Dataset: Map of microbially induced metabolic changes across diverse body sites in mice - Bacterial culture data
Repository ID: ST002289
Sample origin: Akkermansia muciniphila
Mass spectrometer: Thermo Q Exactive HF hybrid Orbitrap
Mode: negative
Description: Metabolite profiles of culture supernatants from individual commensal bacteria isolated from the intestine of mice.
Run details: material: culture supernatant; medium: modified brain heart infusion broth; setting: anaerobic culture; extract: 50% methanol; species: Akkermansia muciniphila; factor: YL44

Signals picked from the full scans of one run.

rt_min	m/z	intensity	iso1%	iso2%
8.22	215.103	5.2e4	-	-
8.22	227.064	4.8e4	-	-
8.22	196.072	3.9e4	-	-
8.22	355.197	3.6e4	14	-
8.22	256.129	3.5e4	-	-
8.22	560.237	2.9e4	27	-
8.22	145.061	2.4e4	-	-
8.22	375.187	1.2e4	-	-
8.22	142.981	9.1e3	-	-
8.22	494.221	7.5e3	-	-
8.23	288.155	5.1e4	-	-
8.23	271.090	3.5e4	-	-
8.23	374.155	3.1e4	17	-
8.23	575.336	2.3e4	22	-
8.23	594.250	1.7e4	-	-
8.23	379.170	9.7e3	-	-
8.23	435.186	8.6e3	-	-
8.23	182.056	6.3e3	-	-
8.24	308.124	6.6e4	-	-
8.24	412.218	2.3e4	22	-
8.24	159.869	1.4e4	-	-
8.24	704.305	1.2e4	40	-
8.24	241.118	7.3e3	-	-
8.24	134.047	7.2e3	-	-
8.24	277.121	6.8e3	-	-
8.25	116.920	4.8e4	-	-
8.25	318.165	2.5e4	-	-
8.25	96.960	9.3e3	-	-
8.25	498.255	8.8e3	-	-
8.25	187.888	7.2e3	-	-
8.25	389.202	6.5e3	-	-
8.27	192.928	6.1e4	-	-
8.27	302.134	4.6e4	12	-
8.27	346.160	4.1e4	13	-
8.27	100.926	2.8e4	-	-
8.27	477.281	1.8e4	-	-
8.27	740.321	9.7e3	-	-
8.27	188.887	6.4e3	-	-
8.28	323.027	3.1e4	-	-
8.28	332.145	2.5e4	-	-
8.28	328.111	2.4e4	-	-
8.28	484.239	1.8e4	28	-
8.28	331.161	1.8e4	-	-
8.28	112.963	1.4e4	-	-
8.28	171.077	1.2e4	-	-
8.28	380.229	1.0e4	-	-
8.28	190.888	9.4e3	-	-
8.28	420.197	7.8e3	-	-
8.28	160.892	7.6e3	-	-
8.28	510.216	7.2e3	-	-
8.28	167.996	7.1e3	-	-
8.28	445.192	6.8e3	-	-
8.29	230.113	6.2e4	-	-
8.29	362.874	3.0e4	22	-
8.29	182.896	2.4e4	-	-
8.29	136.861	2.2e4	-	-
8.29	189.931	2.0e4	-	-
8.29	92.920	2.0e4	-	-
8.29	349.865	1.9e4	-	-
8.29	338.857	1.9e4	-	-
8.29	181.071	1.8e4	-	-
8.29	145.941	1.7e4	-	-
8.29	569.292	1.7e4	-	-
8.29	326.828	1.5e4	-	-
8.29	159.869	1.5e4	-	-
8.29	138.859	1.2e4	-	-
8.29	98.906	1.1e4	-	-
8.29	326.902	1.0e4	-	-
8.29	511.265	9.3e3	-	-
8.29	308.862	8.5e3	-	-
8.29	663.299	8.3e3	-	-
8.29	130.875	8.2e3	-	-
8.29	340.853	7.4e3	-	-
8.29	232.025	6.7e3	-	-
8.29	124.885	6.6e3	-	-
8.31	164.038	5.8e4	-	-
8.31	136.909	5.8e4	-	-
8.31	172.867	4.4e4	-	-
8.31	258.915	4.2e4	-	-
8.31	559.271	4.2e4	-	-
8.31	138.906	1.7e4	-	-
8.31	299.918	1.3e4	-	-
8.31	334.862	1.2e4	-	-
8.31	263.069	1.1e4	-	-
8.31	406.181	9.5e3	-	-
8.31	339.837	6.3e3	-	-
8.32	187.941	6.6e4	-	-
8.32	344.039	5.8e4	-	-
8.32	257.074	5.2e4	-	-
8.32	390.869	4.3e4	28	-
8.32	232.931	2.9e4	15	-
8.32	113.926	2.4e4	-	-
8.32	514.249	1.7e4	-	-
8.32	191.928	1.4e4	-	-
8.32	229.936	1.2e4	-	-
8.32	317.019	1.1e4	-	-
8.32	404.844	1.0e4	-	-
8.32	147.938	9.6e3	-	-
8.32	92.929	9.2e3	-	-
8.32	298.061	8.6e3	-	-
8.32	399.271	7.0e3	-	-
8.33	213.048	5.9e4	-	-
8.33	374.155	5.0e4	-	-
8.33	168.027	4.4e4	-	-
8.33	543.276	2.9e4	-	-
8.33	296.064	2.8e4	-	-
8.33	290.134	2.3e4	-	-
8.33	236.014	2.1e4	-	-
8.33	245.969	1.7e4	-	-
8.33	173.092	1.6e4	-	-
8.33	245.042	1.4e4	-	-
8.33	188.103	1.2e4	-	-
8.33	159.893	7.1e3	-	-
8.34	517.213	6.4e4	-	-
8.34	475.202	4.1e4	-	-
8.34	685.316	3.9e4	63	-
8.34	360.140	1.8e4	-	-
8.34	202.082	1.3e4	-	-
8.34	162.893	1.1e4	-	-
8.36	604.245	2.2e4	-	-
8.36	428.213	1.7e4	-	-
8.36	431.176	1.7e4	-	-
8.36	413.164	9.9e3	-	-
8.37	201.087	3.0e4	-	-
8.37	371.265	1.8e4	23	-
8.37	373.171	1.8e4	21	-
8.37	560.255	1.8e4	20	-
8.37	100.914	1.5e4	-	-
8.37	597.198	9.4e3	-	-
8.37	457.192	7.9e3	-	-
8.37	444.208	6.3e3	-	-
8.38	304.033	5.0e4	-	-
8.38	174.088	3.4e4	-	-
8.38	613.263	2.0e4	31	-
8.38	503.160	1.8e4	-	-
8.38	131.082	1.6e4	-	-
8.38	628.307	1.4e4	26	-
8.38	291.022	1.2e4	-	-
8.38	460.203	8.0e3	-	-
8.39	243.059	2.9e4	-	-
8.39	326.828	1.5e4	78	-
8.39	349.865	1.4e4	-	-
8.39	385.255	1.2e4	-	-
8.39	288.119	9.8e3	-	-
8.39	547.224	9.1e3	-	-
8.39	316.946	8.3e3	-	-
8.39	404.844	7.7e3	-	-
8.39	463.266	7.2e3	-	-
8.39	233.930	7.1e3	-	-
8.39	156.894	6.5e3	-	-
8.41	499.250	5.2e4	24	-
8.41	232.093	1.6e4	-	-
8.41	346.054	1.5e4	-	-
8.41	566.749	1.4e4	65	-
8.41	115.897	1.4e4	-	-
8.42	247.092	5.1e4	-	-
8.42	100.914	1.6e4	-	-
8.42	586.282	1.5e4	-	-
8.42	660.309	1.1e4	34	-
8.42	456.208	7.8e3	-	-
8.43	461.187	1.7e4	-	-
8.43	174.864	1.0e4	-	-
8.43	318.129	1.0e4	-	-
8.43	559.268	9.2e3	-	-
8.44	180.899	6.2e4	-	-
8.44	172.867	6.1e4	-	-
8.44	550.213	5.4e4	22	-
8.44	746.352	4.1e4	40	-
8.44	136.909	3.7e4	-	-
8.44	164.835	3.6e4	-	-
8.44	332.145	2.9e4	-	-
8.44	366.213	2.3e4	-	-
8.44	676.303	1.0e4	-	-
8.44	276.119	9.4e3	-	-
8.44	158.846	7.4e3	-	-
8.46	210.087	3.1e4	-	-
8.46	203.066	2.8e4	-	-
8.46	403.181	1.6e4	-	-
8.47	549.165	5.5e4	20	-
8.47	161.056	4.9e4	-	-
8.47	202.082	4.0e4	-	-
8.47	393.151	3.7e4	-	-
8.47	246.108	3.1e4	-	-
8.47	357.249	2.4e4	18	-
8.47	503.160	1.6e4	-	-
8.47	722.297	1.6e4	-	-
8.47	373.171	1.2e4	-	-
8.47	435.234	7.1e3	-	-
8.48	487.214	3.3e4	-	-
8.48	346.124	1.9e4	-	-
8.48	460.203	1.6e4	-	-
8.48	526.249	9.1e3	-	-
8.48	594.250	7.6e3	31	-
8.49	547.224	3.1e4	-	-
8.49	157.900	2.7e4	-	-
8.49	338.182	1.8e4	-	-
8.49	414.197	1.4e4	-	-
8.49	146.927	1.3e4	-	-
8.49	544.224	8.5e3	-	-
8.49	357.176	7.8e3	-	-
